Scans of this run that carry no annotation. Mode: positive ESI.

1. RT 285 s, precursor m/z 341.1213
m/z (Th)  rel. int.
===================
341.1216  100
265.1228  27
266.1265  2

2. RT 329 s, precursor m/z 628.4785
m/z (Th)  rel. int.
===================
628.4774  100
144.1017  11
390.2494  8
57.0704   7
67.0546   7
58.0657   7
73.0288   7
55.0182   6
235.2208  6
100.1118  6

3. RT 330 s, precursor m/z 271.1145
m/z (Th)  rel. int.
===================
271.1147  100
124.0867  8
57.0704   6
148.0870  5
225.1093  5
230.1415  5
80.9479   4
120.9324  4
212.8536  4
181.0302  3

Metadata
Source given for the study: environmental samples
Instrument: Q Exactive
Preparation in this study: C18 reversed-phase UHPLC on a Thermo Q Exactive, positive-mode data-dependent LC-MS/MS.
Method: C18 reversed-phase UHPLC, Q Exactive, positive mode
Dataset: EMP 500 Metabolomics
MassIVE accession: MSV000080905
